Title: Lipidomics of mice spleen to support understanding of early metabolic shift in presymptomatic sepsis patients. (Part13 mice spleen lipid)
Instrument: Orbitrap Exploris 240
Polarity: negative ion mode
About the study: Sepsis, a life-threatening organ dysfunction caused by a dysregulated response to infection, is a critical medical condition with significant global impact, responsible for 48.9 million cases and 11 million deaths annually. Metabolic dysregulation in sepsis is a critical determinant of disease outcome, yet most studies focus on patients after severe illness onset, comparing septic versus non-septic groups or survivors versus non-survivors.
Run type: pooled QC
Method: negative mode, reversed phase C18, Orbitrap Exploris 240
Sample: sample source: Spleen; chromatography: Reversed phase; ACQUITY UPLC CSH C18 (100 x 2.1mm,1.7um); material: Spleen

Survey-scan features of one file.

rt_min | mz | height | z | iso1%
1.27 | 507.975 | 1.8e6 | 1 | 32
1.27 | 518.004 | 1.4e6 | 1 | 40
1.27 | 283.031 | 4.0e5 | - | -
1.27 | 497.946 | 3.7e5 | 1 | 29
1.28 | 563.033 | 1.8e6 | 1 | 36
1.28 | 232.764 | 1.3e6 | - | -
1.28 | 234.761 | 9.3e5 | - | -
1.28 | 256.955 | 6.6e5 | - | -
1.28 | 236.759 | 3.7e5 | - | -
1.30 | 210.950 | 7.6e5 | - | -
1.30 | 473.282 | 5.4e5 | 1 | 31
1.30 | 221.025 | 5.0e5 | - | -
1.30 | 493.242 | 2.7e5 | - | -
1.31 | 616.362 | 3.4e5 | 1 | 34
1.31 | 547.094 | 2.9e5 | 1 | 41
1.33 | 566.346 | 1.5e6 | 1 | 30
1.33 | 593.024 | 3.3e5 | - | -
1.34 | 587.960 | 1.1e6 | 1 | 43
1.34 | 499.072 | 1.0e6 | 1 | 43
1.34 | 597.988 | 9.8e5 | 1 | 44
1.34 | 551.069 | 7.8e5 | 1 | 56
1.34 | 526.090 | 7.7e5 | - | -
1.34 | 818.180 | 4.4e5 | 1 | 57
1.34 | 560.016 | 3.8e5 | 1 | 35
1.34 | 1054.127 | 3.3e5 | 1 | 66
1.34 | 563.069 | 2.6e5 | - | -
1.34 | 523.126 | 2.6e5 | 1 | 44
1.36 | 904.111 | 2.3e6 | 1 | 75
1.36 | 417.135 | 5.8e5 | 1 | 34
1.36 | 507.061 | 4.9e5 | 1 | 36
1.36 | 653.082 | 4.7e5 | 1 | 56
1.36 | 530.024 | 3.2e5 | 1 | 44
1.36 | 608.016 | 3.1e5 | 1 | 42
1.36 | 632.952 | 3.0e5 | 1 | 60
1.36 | 338.859 | 2.9e5 | - | -
1.36 | 591.956 | 2.8e5 | 1 | 36
1.38 | 888.078 | 1.1e6 | - | -
1.38 | 511.962 | 1.0e6 | - | -
1.38 | 828.113 | 9.5e5 | 1 | 69
1.38 | 513.959 | 7.8e5 | 1 | 34
1.38 | 890.078 | 6.9e5 | - | -
1.38 | 528.310 | 6.6e5 | 1 | 32
1.38 | 967.076 | 4.5e5 | 1 | 48
1.39 | 571.929 | 1.1e6 | - | -
1.39 | 585.953 | 7.0e5 | - | -
1.39 | 692.919 | 5.9e5 | 1 | 46
1.39 | 574.926 | 3.4e5 | - | -
1.39 | 695.916 | 3.0e5 | - | -
1.40 | 962.097 | 2.1e6 | 1 | 83
1.40 | 902.131 | 1.6e6 | - | -
1.41 | 298.047 | 1.5e6 | - | -
1.41 | 299.043 | 1.0e6 | - | -
1.41 | 226.007 | 8.8e5 | - | -
1.41 | 227.004 | 8.0e5 | - | -
1.41 | 620.092 | 4.1e5 | - | -
1.41 | 552.086 | 3.9e5 | - | -
1.42 | 452.278 | 1.5e6 | 1 | 27
1.42 | 696.942 | 1.4e6 | 1 | 70
1.42 | 1016.122 | 1.2e6 | 1 | 56
1.42 | 997.200 | 1.2e6 | 1 | 58
1.42 | 974.154 | 1.1e6 | 1 | 88
1.42 | 203.087 | 1.0e6 | - | -
1.42 | 1438.275 | 6.6e5 | 1 | 119
1.42 | 1442.270 | 5.4e5 | - | -
1.42 | 549.091 | 5.2e5 | - | -
1.42 | 704.975 | 5.2e5 | - | -
1.42 | 657.021 | 4.6e5 | - | -
1.42 | 622.092 | 4.0e5 | - | -
1.42 | 674.026 | 3.9e5 | - | -
1.42 | 701.939 | 3.8e5 | - | -
1.42 | 675.024 | 3.7e5 | - | -
1.42 | 554.011 | 3.3e5 | - | -
1.42 | 431.032 | 3.2e5 | - | -
1.42 | 553.086 | 2.7e5 | - | -
1.42 | 603.007 | 2.6e5 | - | -
1.43 | 445.084 | 2.0e6 | 1 | 35
1.43 | 709.970 | 1.9e6 | - | -
1.43 | 507.121 | 1.8e6 | 1 | 49
1.43 | 710.970 | 1.4e6 | 1 | 42
1.43 | 433.103 | 1.1e6 | 1 | 35
1.43 | 551.012 | 1.1e6 | 1 | 47
1.43 | 491.090 | 1.1e6 | 1 | 28
1.43 | 487.112 | 9.8e5 | 1 | 42
1.43 | 497.093 | 8.0e5 | 1 | 47
1.43 | 526.091 | 7.9e5 | 1 | 45
1.43 | 338.984 | 7.3e5 | - | -
1.43 | 377.039 | 6.3e5 | - | -
1.43 | 203.074 | 5.1e5 | - | -
1.43 | 605.043 | 4.5e5 | - | -
1.43 | 607.008 | 4.2e5 | - | -
1.43 | 705.975 | 4.2e5 | - | -
1.43 | 567.350 | 4.0e5 | - | -
1.43 | 500.072 | 3.8e5 | - | -
1.43 | 285.065 | 3.7e5 | - | -
1.43 | 605.006 | 3.5e5 | - | -
1.43 | 466.816 | 3.5e5 | - | -
1.43 | 714.966 | 3.4e5 | - | -
1.43 | 774.959 | 3.1e5 | - | -
1.43 | 1073.138 | 3.1e5 | - | -
1.43 | 931.226 | 3.0e5 | - | -
1.43 | 407.157 | 2.8e5 | - | -
1.43 | 951.172 | 2.8e5 | 1 | 79
1.43 | 559.044 | 2.7e5 | - | -
1.43 | 523.061 | 2.7e5 | - | -
1.44 | 419.050 | 1.7e6 | - | -
1.44 | 599.984 | 9.8e5 | 1 | 37
1.44 | 984.115 | 5.2e5 | - | -
1.44 | 533.118 | 4.8e5 | - | -
1.44 | 645.073 | 4.6e5 | 1 | 41
1.44 | 357.014 | 4.1e5 | - | -
1.44 | 301.006 | 3.7e5 | - | -
1.44 | 593.097 | 3.5e5 | - | -
1.44 | 1021.157 | 3.4e5 | 1 | 101
1.44 | 619.016 | 3.0e5 | - | -
1.44 | 949.180 | 3.0e5 | - | -
1.44 | 486.116 | 2.8e5 | - | -
1.45 | 627.067 | 9.3e5 | 1 | 53
1.45 | 621.092 | 8.8e5 | - | -
1.45 | 656.020 | 8.4e5 | - | -
1.45 | 699.941 | 7.5e5 | 1 | 58
1.45 | 594.014 | 7.4e5 | - | -
1.45 | 556.304 | 5.1e5 | - | -
1.46 | 1013.127 | 2.4e6 | - | -
1.46 | 1012.127 | 2.4e6 | - | -
1.46 | 996.200 | 2.3e6 | - | -
1.46 | 493.069 | 1.3e6 | 1 | 41
1.46 | 1440.274 | 1.1e6 | 1 | 78
1.46 | 551.087 | 6.9e5 | - | -
1.46 | 658.019 | 3.1e5 | - | -
1.46 | 505.051 | 2.7e5 | - | -
1.48 | 1014.125 | 2.5e6 | 1 | 64
1.48 | 585.981 | 2.5e6 | 1 | 42
1.48 | 604.043 | 9.1e5 | - | -
1.48 | 647.990 | 3.3e5 | 1 | 55
1.49 | 589.978 | 6.4e5 | 1 | 39
1.49 | 485.338 | 6.0e5 | - | -
1.49 | 645.992 | 5.0e5 | - | -
1.49 | 623.029 | 4.6e5 | 1 | 47
1.49 | 595.015 | 3.6e5 | - | -
1.49 | 550.090 | 2.8e5 | - | -
1.50 | 678.978 | 1.3e6 | 1 | 25
1.50 | 387.097 | 6.2e5 | 1 | 35
1.50 | 677.981 | 2.9e5 | - | -
1.51 | 478.294 | 7.5e5 | 1 | 32
1.51 | 521.991 | 2.7e5 | - | -
1.52 | 591.987 | 1.0e6 | 1 | 42
1.52 | 1036.117 | 2.8e5 | 1 | 87
1.53 | 563.033 | 2.5e6 | 1 | 42
1.53 | 637.052 | 1.9e6 | 1 | 57
1.53 | 581.958 | 9.7e5 | 1 | 46
1.53 | 666.005 | 6.6e5 | 1 | 50
1.53 | 655.976 | 6.1e5 | 1 | 46
1.53 | 299.026 | 4.3e5 | 1 | 25
1.54 | 549.070 | 9.4e5 | 1 | 36
1.55 | 609.059 | 1.1e6 | 1 | 48
1.55 | 638.011 | 6.4e5 | 1 | 47
1.55 | 627.983 | 4.5e5 | 1 | 48
1.56 | 653.085 | 4.3e5 | 1 | 55
1.57 | 609.036 | 2.0e6 | 1 | 41
1.57 | 493.069 | 1.6e6 | 1 | 41
1.57 | 449.043 | 1.4e6 | 1 | 42
1.57 | 371.066 | 1.1e6 | 1 | 26
1.57 | 521.082 | 1.1e6 | 1 | 42
1.57 | 1054.125 | 4.7e5 | 1 | 93
1.57 | 1008.104 | 3.0e5 | 1 | 96
1.57 | 585.099 | 3.0e5 | 1 | 56
1.58 | 684.016 | 1.3e6 | 1 | 47
1.58 | 673.987 | 1.1e6 | 1 | 52
1.58 | 711.050 | 4.2e5 | - | -
1.58 | 663.958 | 3.4e5 | 1 | 55
1.63 | 436.283 | 8.5e5 | 1 | 25
1.66 | 681.096 | 1.0e6 | 1 | 63
1.66 | 710.049 | 7.0e5 | - | -
1.66 | 700.021 | 5.5e5 | 1 | 59
1.66 | 712.049 | 3.1e5 | - | -
1.67 | 657.974 | 6.4e5 | 1 | 61
1.68 | 701.982 | 1.1e6 | 1 | 50
1.68 | 521.083 | 1.1e6 | 1 | 46
1.68 | 655.976 | 9.5e5 | - | -
1.68 | 666.005 | 8.7e5 | 1 | 67
1.68 | 691.953 | 8.3e5 | 1 | 44
1.68 | 712.010 | 7.6e5 | 1 | 53
1.68 | 656.979 | 7.2e5 | - | -
1.69 | 695.948 | 3.1e5 | 1 | 42
1.70 | 462.299 | 4.3e5 | 1 | 23
1.71 | 431.123 | 5.6e5 | 1 | 34
1.71 | 645.948 | 2.7e5 | - | -
1.71 | 566.017 | 2.7e5 | 1 | 38
1.72 | 637.053 | 2.0e6 | 1 | 49
1.72 | 547.092 | 9.7e5 | 1 | 33
1.74 | 533.040 | 1.7e6 | 1 | 35
1.74 | 561.994 | 4.3e5 | 1 | 33
1.74 | 551.965 | 3.1e5 | 1 | 46
1.76 | 636.031 | 2.0e6 | - | -
1.78 | 585.981 | 9.1e5 | 1 | 43
1.78 | 580.084 | 6.7e5 | - | -
1.78 | 589.976 | 3.0e5 | - | -
1.79 | 594.014 | 2.6e5 | 1 | 42
1.80 | 210.950 | 8.7e5 | - | -
1.80 | 481.969 | 5.8e5 | 1 | 32
1.80 | 326.830 | 3.1e5 | - | -
1.81 | 491.998 | 2.0e6 | 1 | 31
1.81 | 445.079 | 9.9e5 | 1 | 36
1.81 | 256.955 | 7.5e5 | - | -
1.81 | 336.859 | 5.8e5 | - | -
1.81 | 516.079 | 5.6e5 | 1 | 50
1.81 | 552.009 | 3.7e5 | 1 | 49
1.81 | 339.856 | 3.0e5 | - | -
1.81 | 523.056 | 2.9e5 | 1 | 38
1.81 | 487.126 | 2.7e5 | 1 | 37
1.82 | 637.029 | 9.0e5 | - | -
1.82 | 655.060 | 8.3e5 | 1 | 47
1.82 | 371.066 | 8.2e5 | 1 | 33
1.82 | 638.027 | 6.8e5 | 1 | 35
1.82 | 449.043 | 4.8e5 | 1 | 48
1.82 | 673.986 | 3.0e5 | 1 | 53
1.82 | 581.082 | 2.9e5 | 1 | 24
1.82 | 684.013 | 2.9e5 | 1 | 49
1.82 | 506.050 | 2.8e5 | 1 | 33
1.82 | 521.082 | 2.7e5 | - | -
1.83 | 626.002 | 1.8e6 | 1 | 54
1.83 | 447.063 | 1.6e6 | 1 | 38
1.83 | 357.013 | 6.2e5 | 1 | 29
1.83 | 563.069 | 5.5e5 | 1 | 41
1.83 | 651.108 | 3.0e5 | 1 | 51
1.83 | 581.994 | 2.8e5 | 1 | 35
1.84 | 710.049 | 6.3e5 | 1 | 63
1.84 | 653.081 | 4.9e5 | 1 | 53
1.84 | 672.007 | 2.9e5 | 1 | 47
1.84 | 683.095 | 2.8e5 | - | -
1.84 | 702.019 | 2.6e5 | - | -
1.86 | 727.100 | 2.8e5 | 1 | 62
1.89 | 655.976 | 2.8e6 | 1 | 52
1.89 | 666.005 | 2.2e6 | 1 | 49
1.89 | 645.948 | 5.9e5 | 1 | 60
1.92 | 568.362 | 2.7e6 | 1 | 33
1.92 | 221.025 | 4.7e5 | - | -
1.92 | 493.242 | 3.0e5 | - | -
1.92 | 683.072 | 2.7e5 | 1 | 49
1.93 | 341.049 | 3.0e5 | 1 | 14
1.98 | 1051.170 | 8.1e5 | 1 | 92
1.99 | 683.054 | 8.9e5 | 1 | 49
1.99 | 625.105 | 6.7e5 | 1 | 55
1.99 | 720.010 | 4.7e5 | - | -
1.99 | 778.954 | 2.6e5 | - | -
2.00 | 1160.164 | 2.3e6 | 1 | 97
2.00 | 1163.162 | 2.0e6 | 1 | 88
2.00 | 507.121 | 1.5e6 | 1 | 41
2.00 | 770.961 | 1.1e6 | - | -
2.00 | 625.031 | 1.1e6 | 1 | 51
2.00 | 773.960 | 8.9e5 | 1 | 55
2.00 | 695.110 | 7.5e5 | - | -
2.00 | 623.109 | 5.4e5 | - | -
2.00 | 1131.183 | 3.7e5 | - | -
2.00 | 201.071 | 3.3e5 | - | -
2.00 | 679.062 | 2.9e5 | - | -
2.01 | 780.990 | 2.5e6 | 1 | 63
2.01 | 783.988 | 1.8e6 | 1 | 77
2.01 | 431.032 | 8.5e5 | 1 | 26
2.01 | 701.085 | 8.0e5 | 1 | 64
2.01 | 1122.193 | 6.9e5 | 1 | 89
2.01 | 521.083 | 6.5e5 | 1 | 37
2.01 | 606.140 | 5.5e5 | - | -
2.01 | 560.135 | 4.2e5 | - | -
2.01 | 450.844 | 3.5e5 | - | -
2.01 | 582.109 | 3.4e5 | - | -
2.01 | 779.994 | 3.3e5 | - | -
2.01 | 731.039 | 3.3e5 | - | -
2.01 | 678.025 | 3.3e5 | - | -
2.01 | 633.063 | 3.1e5 | - | -
2.01 | 227.022 | 3.1e5 | - | -
2.01 | 676.024 | 2.9e5 | - | -
2.01 | 788.984 | 2.9e5 | - | -
2.01 | 677.023 | 2.9e5 | - | -
2.01 | 629.027 | 2.9e5 | - | -
2.01 | 357.013 | 2.7e5 | - | -
2.01 | 697.110 | 2.6e5 | - | -
2.02 | 659.999 | 2.5e6 | - | -
2.02 | 571.111 | 2.4e6 | 1 | 48
2.02 | 298.046 | 2.0e6 | - | -
2.02 | 607.137 | 1.9e6 | 1 | 52
2.02 | 561.131 | 1.8e6 | - | -
2.02 | 299.043 | 1.6e6 | - | -
2.02 | 203.087 | 1.3e6 | - | -
2.02 | 359.083 | 1.2e6 | 1 | 22
2.02 | 447.063 | 9.3e5 | 1 | 34
2.02 | 285.065 | 9.1e5 | - | -
2.02 | 772.959 | 8.8e5 | - | -
2.02 | 203.074 | 6.1e5 | - | -
2.02 | 413.003 | 5.7e5 | - | -
2.02 | 317.072 | 5.0e5 | - | -
2.02 | 681.024 | 4.6e5 | 1 | 66
2.02 | 575.107 | 4.3e5 | - | -
2.02 | 680.025 | 3.8e5 | - | -
2.02 | 315.057 | 3.6e5 | - | -
2.02 | 748.044 | 3.4e5 | - | -
2.02 | 778.995 | 3.3e5 | - | -
2.03 | 1162.162 | 2.7e6 | - | -
2.03 | 562.132 | 1.2e6 | 1 | 54
2.03 | 771.962 | 7.8e5 | - | -
2.03 | 679.024 | 5.1e5 | - | -
2.03 | 624.109 | 2.6e5 | - | -
2.04 | 320.886 | 9.0e5 | - | -
2.04 | 1130.185 | 8.4e5 | - | -
2.04 | 696.111 | 3.7e5 | - | -
2.05 | 327.233 | 7.4e5 | - | -
2.05 | 719.091 | 4.4e5 | 1 | 52
2.06 | 678.062 | 4.8e5 | - | -
2.06 | 889.369 | 4.4e5 | 1 | 66
2.06 | 703.084 | 3.7e5 | - | -
2.06 | 873.397 | 2.9e5 | 1 | 83
2.06 | 749.043 | 2.9e5 | - | -
2.06 | 433.012 | 2.7e5 | - | -
2.07 | 684.081 | 6.2e5 | - | -
2.07 | 712.028 | 6.2e5 | 1 | 57
2.07 | 730.039 | 6.1e5 | - | -
2.07 | 668.033 | 5.0e5 | 1 | 53
2.07 | 1202.166 | 4.4e5 | 1 | 86
2.07 | 649.089 | 3.6e5 | - | -
2.07 | 596.102 | 3.6e5 | - | -
2.07 | 451.022 | 2.9e5 | - | -
2.08 | 683.076 | 7.2e5 | - | -
2.08 | 701.999 | 6.7e5 | 1 | 56
2.08 | 685.076 | 5.1e5 | 1 | 39
2.08 | 722.007 | 3.8e5 | - | -
2.08 | 667.116 | 3.5e5 | - | -
2.08 | 727.105 | 3.3e5 | - | -
2.09 | 661.997 | 2.5e6 | 1 | 47
2.09 | 1111.136 | 3.5e5 | 1 | 79
2.09 | 697.047 | 3.1e5 | 1 | 42
2.10 | 661.000 | 1.3e6 | - | -
2.10 | 1110.136 | 2.9e5 | - | -
2.12 | 1050.169 | 4.6e5 | 1 | 95
2.12 | 711.073 | 3.8e5 | 1 | 64
2.13 | 577.085 | 1.8e6 | 1 | 46
2.13 | 596.009 | 6.0e5 | 1 | 51
2.13 | 256.955 | 3.9e5 | - | -
2.14 | 606.038 | 8.3e5 | 1 | 33
2.14 | 210.950 | 5.5e5 | - | -
2.14 | 497.093 | 2.7e5 | - | -
2.15 | 456.131 | 6.0e5 | 1 | 22
2.15 | 464.163 | 3.9e5 | - | -
2.16 | 505.051 | 6.0e5 | 1 | 38
2.16 | 873.397 | 3.4e5 | 1 | 73
2.16 | 643.083 | 2.8e5 | - | -
2.17 | 509.119 | 1.7e6 | 1 | 36
2.17 | 357.013 | 7.5e5 | 1 | 33
2.17 | 336.859 | 6.3e5 | 1 | 16
2.17 | 731.066 | 5.0e5 | 1 | 61
2.17 | 339.857 | 4.2e5 | - | -
2.17 | 225.008 | 4.1e5 | - | -
2.17 | 429.266 | 2.9e5 | 1 | 25
2.17 | 541.142 | 2.6e5 | 1 | 53
2.17 | 329.828 | 2.6e5 | - | -
2.18 | 311.169 | 1.6e6 | 1 | 18
2.18 | 325.184 | 1.5e6 | 1 | 21
2.18 | 421.226 | 1.0e6 | 1 | 22
2.18 | 339.200 | 8.3e5 | 1 | 26
2.18 | 297.153 | 7.9e5 | - | -
2.18 | 265.148 | 4.9e5 | - | -
2.18 | 277.184 | 3.9e5 | - | -
2.18 | 474.192 | 3.8e5 | - | -
2.18 | 291.200 | 3.6e5 | - | -
2.18 | 583.117 | 3.4e5 | 1 | 47
2.18 | 309.174 | 2.9e5 | - | -
2.19 | 417.244 | 7.0e5 | 1 | 21
2.20 | 373.045 | 1.9e6 | 1 | 29
2.20 | 431.032 | 8.9e5 | - | -
2.20 | 432.033 | 4.5e5 | - | -
2.20 | 620.123 | 3.0e5 | - | -
2.20 | 393.104 | 2.7e5 | - | -
2.21 | 454.134 | 8.2e5 | 1 | 24
2.21 | 221.025 | 4.4e5 | - | -
2.21 | 338.859 | 3.7e5 | - | -
2.21 | 323.884 | 3.6e5 | - | -
2.21 | 433.030 | 3.1e5 | - | -
2.21 | 493.242 | 2.7e5 | 1 | 39
2.22 | 449.043 | 6.5e5 | 1 | 39
2.22 | 860.347 | 6.3e5 | 1 | 36
2.22 | 859.346 | 5.3e5 | - | -
2.22 | 203.082 | 4.1e5 | - | -
2.22 | 303.233 | 4.0e5 | - | -
2.22 | 249.978 | 3.1e5 | - | -
2.23 | 584.078 | 2.8e6 | 1 | 48
2.23 | 1043.172 | 2.7e6 | 1 | 102
2.23 | 953.122 | 1.5e6 | 1 | 77
2.23 | 300.026 | 8.7e5 | - | -
2.23 | 301.023 | 7.3e5 | - | -
2.23 | 1027.161 | 5.0e5 | - | -
2.23 | 1026.163 | 4.2e5 | - | -
2.23 | 621.007 | 3.6e5 | - | -
2.23 | 492.108 | 3.2e5 | - | -
2.23 | 611.979 | 2.9e5 | - | -
2.25 | 666.005 | 2.6e6 | 1 | 46
2.25 | 717.105 | 1.2e6 | 1 | 68
2.25 | 655.063 | 1.1e6 | 1 | 56
2.25 | 1195.187 | 5.4e5 | 1 | 62
2.25 | 1097.084 | 3.9e5 | 1 | 99
2.25 | 610.978 | 3.6e5 | - | -
2.25 | 1110.134 | 3.0e5 | 1 | 97
